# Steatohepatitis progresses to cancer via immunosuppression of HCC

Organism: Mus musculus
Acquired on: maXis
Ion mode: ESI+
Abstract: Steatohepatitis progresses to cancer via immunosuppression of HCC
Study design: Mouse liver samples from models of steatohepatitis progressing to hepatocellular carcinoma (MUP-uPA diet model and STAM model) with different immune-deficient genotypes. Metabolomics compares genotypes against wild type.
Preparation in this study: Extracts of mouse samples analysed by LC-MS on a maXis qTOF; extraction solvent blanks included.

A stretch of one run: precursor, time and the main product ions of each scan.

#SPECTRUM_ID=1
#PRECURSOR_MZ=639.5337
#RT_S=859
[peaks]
* 637.5181	100
* 639.5349	90
* 330.2524	23
* 636.4963	14
* 637.4260	13
* 321.3231	6
* 637.1746	6
* 635.5170	6
* 637.6605	5
* 547.5126	5
* 457.3713	5
* 636.4180	5
* 636.5407	5
* 417.2376	4
* 367.3354	4
* 618.5576	4
* 636.6741	4
* 393.0564	4
* 502.4641	4
* 137.1301	4
* 146.1017	4
* 213.1609	4

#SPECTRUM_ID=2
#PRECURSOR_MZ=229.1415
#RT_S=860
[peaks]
* 229.1418	100
* 141.9879	10
* 163.9627	7
* 119.9773	5
* 184.8905	5
* 212.2396	5
* 173.0663	3

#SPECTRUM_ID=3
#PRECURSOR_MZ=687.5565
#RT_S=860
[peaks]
* 687.5549	100
* 685.5306	13
* 684.5614	12
* 685.5798	7
* 617.5236	7
* 668.1319	5
* 101.0762	4
* 268.9368	3
* 169.0467	3
* 117.0880	3
* 667.7495	3
* 667.7908	3
* 300.2845	3
* 264.2708	3
* 382.3072	3
* 429.3793	3
* 305.2407	2
* 618.5016	2
* 685.1440	2
* 685.4427	2
* 181.0507	2
* 205.1601	2

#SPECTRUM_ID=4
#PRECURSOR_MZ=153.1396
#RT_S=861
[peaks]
* 153.1394	100
* 119.0610	5

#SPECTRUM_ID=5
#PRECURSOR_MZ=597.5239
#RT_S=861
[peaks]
* 597.5215	100
* 595.5021	80
* 594.5812	6
* 595.6104	6
* 282.2816	5
* 300.2973	5
* 576.6012	5
* 137.1301	5
* 280.2989	5
* 264.2724	4
* 310.3183	4
* 576.5687	4
* 97.0995	4
* 594.2988	4
* 257.1405	4
* 292.3097	4
* 369.3493	4
* 294.3066	4
* 328.3153	4
* 502.5180	3
* 325.3141	3
* 328.9507	3

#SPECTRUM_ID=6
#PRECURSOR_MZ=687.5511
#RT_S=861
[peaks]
* 687.5544	100
* 685.5445	15
* 617.5090	5
* 647.3975	3
* 684.5209	3
* 668.7627	3
* 684.5668	3
* 223.1281	3
* 680.1691	3
* 419.2217	3
* 631.4469	3
* 252.1990	3
* 685.4269	3
* 554.7562	2
* 175.1099	2
* 137.1317	2
* 186.0534	2
* 244.1653	2
* 683.9406	2
* 545.4053	2
* 684.4868	2
* 682.1776	2

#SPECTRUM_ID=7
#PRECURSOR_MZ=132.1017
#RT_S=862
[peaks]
* 132.1040	100
* 86.0951	85
* 121.9594	13
* 127.0617	8

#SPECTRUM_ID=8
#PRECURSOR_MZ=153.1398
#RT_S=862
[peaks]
* 153.1369	100
* 124.0906	6

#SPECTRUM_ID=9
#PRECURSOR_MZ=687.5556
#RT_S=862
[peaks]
* 687.5540	100
* 685.5303	19
* 685.4319	5
* 685.2914	3
* 617.5159	3
* 668.4642	3
* 684.6423	3
* 684.4425	3
* 684.5745	3
* 617.8296	2
* 505.3471	2
* 329.2462	2
* 193.1282	2
* 263.1611	2
* 683.5672	2
* 233.1796	2
* 349.1980	2
* 617.4207	2
* 621.4302	2
* 669.0092	2
* 676.7085	2
* 197.1028	2

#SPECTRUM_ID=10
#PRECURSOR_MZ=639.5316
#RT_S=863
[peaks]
* 637.5188	100
* 639.5342	84
* 330.2523	8
* 636.4442	5
* 331.2575	4
* 637.4234	4
* 636.5247	3

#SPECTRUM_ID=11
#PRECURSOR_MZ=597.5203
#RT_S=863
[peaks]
* 597.5222	100
* 595.5052	58
* 595.3749	13
* 595.4346	8
* 595.5938	8
* 576.5601	7
* 328.3228	6
* 594.5915	6
* 550.5632	5
* 577.5711	4
* 185.1975	4
* 284.2905	4
* 265.2670	4
* 592.3710	4
* 311.2514	3
* 261.2543	3
* 282.2408	3
* 339.2871	3
* 563.3683	3
* 282.2843	3
* 533.4718	3
* 340.3915	3

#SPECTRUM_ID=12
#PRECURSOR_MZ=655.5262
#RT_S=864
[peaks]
* 655.5263	100
* 653.5123	73
* 275.1618	3
* 423.3833	3
* 313.1855	3
* 233.1779	3
* 428.4629	3
* 115.0756	3
* 330.2299	3
* 344.2387	3
* 380.2431	2
* 447.2796	2
* 496.8336	2
* 603.4020	2
* 651.9585	2
* 487.4088	2
* 117.0932	2
* 179.1441	2
* 646.6449	2

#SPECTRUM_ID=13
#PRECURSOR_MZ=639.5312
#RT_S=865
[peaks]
* 639.5327	100
* 637.5195	89
* 637.4445	10
* 330.2579	7
* 636.4473	5
* 636.6664	4
* 633.3750	4
* 327.2394	4
* 636.5267	3
* 601.5407	3
* 195.1427	3
* 332.2729	3
* 127.0773	3
* 635.4294	3
* 637.3005	3
* 501.4720	3

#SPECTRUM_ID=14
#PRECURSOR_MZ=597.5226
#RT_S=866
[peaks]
* 597.5214	100
* 595.5035	62
* 328.3176	10
* 310.3246	8
* 594.5973	7
* 264.2710	6
* 323.6539	5
* 329.3362	5
* 594.6392	5
* 431.3212	4
* 555.2717	4
* 283.2801	4
* 293.2850	4
* 580.4870	4
* 139.1129	3
* 193.1628	3
* 594.5629	3
* 146.1050	3
* 282.2784	3
* 575.5329	3
* 582.5371	3
* 417.2419	3

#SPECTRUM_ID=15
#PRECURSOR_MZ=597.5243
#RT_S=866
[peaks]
* 597.5224	100
* 595.5073	36
* 594.5901	6
* 595.5850	6
* 576.5764	3
* 451.3891	3
* 594.5071	3
* 264.2728	3
* 184.1024	3
* 568.0342	3
* 563.4102	2
* 595.2964	2
* 310.3170	2
* 83.0830	2
* 576.8119	2
* 165.1694	2
* 280.2866	2
* 484.4112	2
* 311.3075	2
* 339.2946	2
* 579.5948	2
* 282.2740	2

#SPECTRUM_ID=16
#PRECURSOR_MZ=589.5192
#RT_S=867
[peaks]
* 589.5240	100
* 587.5012	92
* 543.4811	22
* 571.5216	17
* 441.3784	12
* 525.4748	11
* 205.1583	10
* 541.4477	10
* 587.4072	9
* 405.3778	9
* 243.2059	8
* 586.8179	8
* 145.0996	7
* 419.3673	7
* 192.1685	7
* 259.2136	7
* 173.1291	7
* 376.8060	6
* 105.0677	6
* 287.2149	6
* 307.2042	6
* 544.4883	6

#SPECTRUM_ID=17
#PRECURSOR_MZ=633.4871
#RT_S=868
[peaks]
* 633.4828	100
* 631.5275	21
* 267.1307	16
* 630.5118	11
* 227.1015	8
* 324.2057	8
* 243.2142	5
* 617.5441	5
* 326.2206	5
* 362.2535	5
* 441.4507	5
* 631.4457	4
* 201.1540	4
* 325.2045	4
* 124.0445	4
* 97.0999	4
* 234.2217	4
* 491.4456	4
* 178.1210	3
* 99.0781	3
* 237.1856	3
* 387.0790	3

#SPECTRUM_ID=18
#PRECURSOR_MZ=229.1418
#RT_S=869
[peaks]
* 229.1440	100
* 149.0737	22
* 212.1200	12
* 189.1131	9

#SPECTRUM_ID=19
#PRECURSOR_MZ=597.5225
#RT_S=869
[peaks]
* 597.5216	100
* 595.5117	36
* 594.5821	4
* 310.3214	4
* 280.3102	3
* 433.2367	3
* 594.9193	3
* 300.2757	2
* 328.2614	2
* 164.8432	2
* 311.3116	2
* 329.3202	2
* 405.3731	2
* 577.5104	2
* 591.7306	2
* 249.2295	2
* 578.5883	2
* 594.4677	2
* 328.3206	2
* 503.4818	2
* 195.0931	2
* 594.4057	2

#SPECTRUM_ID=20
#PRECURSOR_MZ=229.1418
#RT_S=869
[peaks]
* 229.1394	100
* 163.9609	7
* 143.9874	7
* 207.0365	6
* 149.0703	5
* 186.9856	5
* 119.9762	4
* 189.1124	4
* 201.1029	4
* 160.0860	4
* 211.1337	4
* 149.0487	3
* 165.9573	3
* 187.0902	3
* 130.0870	3

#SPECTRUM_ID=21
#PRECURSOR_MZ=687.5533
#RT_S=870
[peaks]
* 687.5553	100
* 685.5093	9
* 684.5646	8
* 617.5111	7
* 685.5527	6
* 395.9217	3
* 685.4143	3
* 679.4501	3
* 447.2879	3
* 417.2968	2
* 683.5696	2
* 101.0933	2
* 441.3141	2
* 466.8315	2
* 685.1585	2
* 547.4397	2
* 642.2497	2
* 380.2581	2
* 172.1300	2
* 447.3776	2
* 322.6718	2
* 680.4773	2

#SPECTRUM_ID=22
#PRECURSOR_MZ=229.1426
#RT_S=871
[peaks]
* 229.1413	100
* 189.1144	11
* 190.0981	8
* 179.9129	8
* 201.0797	7
* 148.0755	6
* 190.9006	5
* 162.9926	4
* 160.9123	3

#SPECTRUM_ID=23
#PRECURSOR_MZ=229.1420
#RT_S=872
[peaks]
* 229.1414	100
* 187.1014	8
* 118.9656	7
* 163.9708	6
* 145.9562	5
* 190.1010	3

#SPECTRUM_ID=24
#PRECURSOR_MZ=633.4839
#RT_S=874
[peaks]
* 633.4822	100
* 631.5168	19
* 324.1966	6
* 631.3646	4
* 241.1169	4
* 630.4957	3
* 565.4662	3
* 386.1569	3
* 82.0345	3
* 101.0677	3
* 631.4180	2
* 81.0275	2
* 150.1396	2
* 297.1693	2
* 577.1435	2
* 228.1097	2
* 270.1525	2
* 239.1256	2
* 227.0988	2
* 245.2216	2
* 550.6191	2
* 223.1646	2

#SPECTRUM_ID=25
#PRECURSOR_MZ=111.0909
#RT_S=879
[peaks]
* 111.0913	100
* 97.0092	40
* 78.9960	11
* 89.0018	11
* 109.0167	9
* 88.0025	7

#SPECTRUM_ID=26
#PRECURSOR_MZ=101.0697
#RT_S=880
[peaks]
* 101.0701	100
* 98.0057	34
* 79.9950	12
* 76.9307	6
* 90.0003	5
* 89.0003	5
* 89.9928	4

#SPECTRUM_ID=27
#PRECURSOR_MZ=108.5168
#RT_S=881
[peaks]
* 87.0026	100
* 96.0077	72
* 98.0133	38
* 99.9469	18
* 97.0091	15
* 95.0091	12
* 89.0054	11
* 93.0413	8

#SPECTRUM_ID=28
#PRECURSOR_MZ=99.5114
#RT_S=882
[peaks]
* 97.0081	100
* 88.0029	53
* 98.0075	23
* 89.0001	12
* 96.0101	10
* 78.9975	8
* 79.9957	8
* 87.9726	7
* 97.0968	7
* 90.9454	7
* 95.9982	7
* 87.0025	6
* 92.9527	5
* 90.9994	4
* 74.9352	4

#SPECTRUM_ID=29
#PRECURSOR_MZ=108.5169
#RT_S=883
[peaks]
* 98.0124	100
* 87.0026	89
* 96.0084	78
* 95.0120	24
* 97.0078	22
* 86.0043	9
* 105.1248	9
* 98.1042	9
* 77.0014	9
* 94.0093	9
* 96.1116	8
* 85.0040	7
* 79.0199	7
* 74.9356	7
* 77.9979	7
* 82.9986	7
* 106.0180	6
* 84.0011	5
* 83.9361	5
* 94.0734	5

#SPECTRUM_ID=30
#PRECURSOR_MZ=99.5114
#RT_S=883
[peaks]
* 97.0080	100
* 88.0029	58
* 78.9982	27
* 96.0087	27
* 98.0044	20
* 87.0019	18
* 89.0013	18
* 79.9956	6
* 83.9799	4
* 91.0073	4

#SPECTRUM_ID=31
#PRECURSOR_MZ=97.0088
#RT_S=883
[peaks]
* 87.0036	100
* 88.5012	33
* 89.6720	15

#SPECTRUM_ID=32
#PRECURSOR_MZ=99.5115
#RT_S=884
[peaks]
* 97.0092	100
* 88.0029	61
* 87.0026	54
* 96.0079	53
* 98.0062	27
* 89.0001	13
* 96.0259	7
* 74.9387	6
* 94.9380	5

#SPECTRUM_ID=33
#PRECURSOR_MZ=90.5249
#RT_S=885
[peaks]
* 87.0029	100
* 88.0224	30
* 88.0033	19
* 79.0181	13
* 87.9865	6
* 77.9972	5
* 84.0588	5
* 89.0014	4
* 78.9973	4

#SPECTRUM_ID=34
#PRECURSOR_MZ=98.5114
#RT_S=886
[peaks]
* 87.0026	100
* 96.0081	82
* 97.0076	74
* 88.0036	46
* 95.0289	17
* 94.9991	17
* 79.0172	14
* 86.0047	14
* 89.0013	14
* 92.9462	11
* 94.0015	9
* 89.1107	6
* 96.0623	5

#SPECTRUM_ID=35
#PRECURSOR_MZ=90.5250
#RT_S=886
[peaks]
* 87.0028	100
* 88.0031	40
* 88.0234	32
* 79.0166	15
* 78.9988	7
* 77.9975	6
* 89.0199	4

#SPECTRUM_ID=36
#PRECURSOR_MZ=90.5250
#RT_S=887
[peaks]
* 87.0030	100
* 88.0220	28
* 88.0035	23
* 83.0075	10
* 77.9988	9
* 79.0151	6
* 89.0177	6

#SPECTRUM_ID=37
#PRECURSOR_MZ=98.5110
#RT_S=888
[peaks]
* 87.0033	100
* 96.0080	73
* 97.0082	17
* 86.9773	6
* 77.9981	5
* 86.0079	5
* 89.0004	5
* 95.0106	5
* 92.9467	4
* 88.9530	3
* 90.9459	3

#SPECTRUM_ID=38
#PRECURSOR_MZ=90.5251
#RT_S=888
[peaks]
* 87.0031	100
* 88.0215	23
* 88.0039	20
* 77.9965	18
* 78.9939	12
* 86.9446	6
* 82.0129	5

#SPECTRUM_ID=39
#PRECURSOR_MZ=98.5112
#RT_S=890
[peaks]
* 87.0029	100
* 96.0066	69
* 90.9539	8
* 86.0048	7
* 87.1146	6
* 76.9941	5
* 88.9515	4
* 88.0046	4

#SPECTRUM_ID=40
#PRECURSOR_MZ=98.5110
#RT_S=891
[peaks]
* 87.0039	100
* 96.0085	59
* 97.0093	13
* 88.0030	12
* 86.0050	7
* 78.0007	4
* 90.9862	3
* 78.9973	3

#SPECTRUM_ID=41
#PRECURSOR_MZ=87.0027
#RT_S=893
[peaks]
* 84.0144	100
* 85.0118	21
* 87.0021	15

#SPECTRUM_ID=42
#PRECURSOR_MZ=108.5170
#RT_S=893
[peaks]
* 87.0030	100
* 96.0078	67
* 77.9977	17
* 86.0059	10
* 105.0138	8
* 95.0140	6
* 97.0084	4
* 98.0173	4
* 82.9960	4
* 99.9426	3

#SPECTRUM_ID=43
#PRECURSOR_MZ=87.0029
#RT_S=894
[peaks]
* 84.0139	100
* 75.0092	43
* 82.9767	23
* 74.9358	17

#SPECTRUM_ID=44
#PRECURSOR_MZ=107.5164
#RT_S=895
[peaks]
* 93.0192	100
* 84.0125	41
* 95.0107	31
* 86.0034	16
* 86.9707	14
* 75.0079	13
* 102.0246	11
* 85.9943	10
* 85.9620	8

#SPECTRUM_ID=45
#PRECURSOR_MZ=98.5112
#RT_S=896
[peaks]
* 87.0032	100
* 96.0087	74
* 77.9975	11
* 90.9475	9
* 86.0083	4
* 95.0072	3
* 94.0923	3
* 95.0249	3

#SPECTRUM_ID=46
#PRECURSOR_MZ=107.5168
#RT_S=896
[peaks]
* 86.0052	100
* 93.0187	59
* 95.0148	21
* 84.0189	19
* 94.0191	16
* 97.9562	13
* 94.9983	11
* 87.0049	11
* 102.0247	10
* 90.9444	9

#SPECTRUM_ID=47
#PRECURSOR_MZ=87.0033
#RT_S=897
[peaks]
* 87.0033	100
* 77.9981	23
* 84.9586	17
* 84.0176	2
* 82.9951	2
* 85.0279	2
* 79.0145	1

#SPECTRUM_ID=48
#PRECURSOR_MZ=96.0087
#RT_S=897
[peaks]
* 87.0030	100
* 96.0089	23
* 77.9978	17
* 86.0036	4
* 90.9467	3

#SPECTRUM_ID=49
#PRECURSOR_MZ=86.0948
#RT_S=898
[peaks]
* 86.0963	100
* 77.9934	74
* 81.9330	51

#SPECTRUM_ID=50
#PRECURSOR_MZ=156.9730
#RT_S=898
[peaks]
* 150.9691	100
* 132.9582	85
* 111.9824	36
* 142.9547	30
* 113.9638	22
* 131.9747	19
* 128.9520	14
* 90.9479	13
* 114.9704	13
* 129.9966	13
* 116.9702	11
* 149.9858	10
* 131.9998	9
* 106.9910	8
* 127.9771	6
* 98.9749	6
* 112.9774	6
* 100.9421	5
* 121.0382	5
* 135.9442	5
* 146.9616	5
* 133.9501	4

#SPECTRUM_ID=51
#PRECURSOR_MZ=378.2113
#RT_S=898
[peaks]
* 355.1953	100
* 335.1714	45
* 337.1838	24
* 356.1971	19
* 165.0074	17
* 336.1699	17
* 334.1656	15
* 286.7711	11
* 344.9246	11
* 353.1889	11
* 163.9872	11
* 157.0168	10
* 339.1883	9
* 162.9833	9
* 169.0036	9
* 190.8490	9
* 372.9689	9
* 166.9854	9
* 186.0211	9
* 91.9667	8
* 315.9156	8
* 146.9892	8

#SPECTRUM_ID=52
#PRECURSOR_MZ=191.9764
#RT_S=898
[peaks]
* 164.9846	100
* 90.9452	12
* 148.9907	12
* 134.9764	11
* 116.9623	11
* 191.9736	11
* 149.0154	10
* 153.9793	10
* 149.9607	8
* 133.9810	7
* 150.9466	7
* 146.9740	7
* 100.9675	6
* 131.0037	6
* 180.9984	6
* 154.9697	5
* 128.9644	5
* 104.9740	5
* 160.9553	5
* 165.9843	5
* 167.0315	4
* 176.9901	4

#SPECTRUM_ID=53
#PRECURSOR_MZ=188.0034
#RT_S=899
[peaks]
* 181.9527	100
* 164.9833	88
* 163.9393	65
* 98.9740	58
* 128.9518	48
* 162.9862	46
* 90.9469	35
* 118.9426	26
* 84.9582	26
* 119.9717	26
* 116.9831	24
* 116.9675	23
* 146.9555	23
* 149.0104	23
* 129.9681	20
* 145.9279	19
* 100.9422	19
* 120.9774	18
* 163.0201	18
* 167.9448	18
* 113.9635	18
* 117.9468	16

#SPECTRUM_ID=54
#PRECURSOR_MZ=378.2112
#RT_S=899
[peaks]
* 355.1914	100
* 335.1682	58
* 336.1743	42
* 337.1791	33
* 356.2025	33
* 91.0520	30
* 353.1931	19
* 187.0413	16
* 153.9912	15
* 333.3554	15
* 334.1736	15
* 354.2063	14
* 164.9977	14
* 199.0045	14
* 312.7371	14
* 355.1356	14
* 95.0869	13
* 152.0207	13
* 313.2005	13
* 134.9264	13
* 375.8458	13
* 160.9862	12

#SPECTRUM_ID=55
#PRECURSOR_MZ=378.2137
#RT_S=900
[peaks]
* 355.1939	100
* 335.1742	51
* 337.1840	51
* 353.1930	21
* 356.2000	20
* 338.1870	16
* 147.9909	16
* 198.8985	14
* 300.9572	12
* 336.1732	12
* 138.9856	11
* 332.8267	11
* 186.8796	11
* 339.1924	10
* 309.9315	10
* 333.9245	10
* 248.0211	10
* 329.2696	10
* 319.2326	9
* 313.2115	9
* 251.8370	8
* 146.9868	8

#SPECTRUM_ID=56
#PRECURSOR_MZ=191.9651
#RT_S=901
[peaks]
* 164.9860	100
* 148.9873	13
* 167.9813	12
* 131.0007	11
* 102.9492	10
* 121.9646	8
* 90.9446	7
* 107.0491	7
* 162.9874	7
* 153.9795	6
* 166.9796	6
* 174.9855	6
* 178.9220	5
* 148.9550	5
* 132.9781	4
* 172.9497	4
* 146.9750	4
* 98.9752	4
* 131.9254	4
* 132.9250	4
* 190.0869	4
* 168.9493	4

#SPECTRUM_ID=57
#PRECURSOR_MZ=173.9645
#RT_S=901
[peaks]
* 90.9472	100
* 167.9726	84
* 132.9588	50
* 149.9628	41
* 131.9769	38
* 131.0020	37
* 150.9697	37
* 149.0141	35
* 139.0189	29
* 167.0215	26
* 150.0160	24
* 108.9586	22
* 142.9504	22
* 111.9857	20
* 116.1110	20
* 131.9286	20
* 84.9609	18
* 92.8952	14
* 130.0847	14
* 159.9607	14
* 152.9890	14
* 139.9676	13

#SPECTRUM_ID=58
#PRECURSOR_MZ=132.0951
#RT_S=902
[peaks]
* 86.0957	100
* 90.9470	39
* 113.9629	38
* 97.0068	24
* 87.0979	21
* 112.0301	21
* 87.0037	13
* 116.9759	10
* 115.9633	9
* 130.0829	8
* 88.9818	8
* 122.0208	8
* 87.9922	8
* 91.9425	8
* 91.9044	7
* 108.0128	7
* 111.9762	7
* 99.9499	7
* 114.0900	7
* 116.9597	6
* 117.9583	6
* 114.9716	6
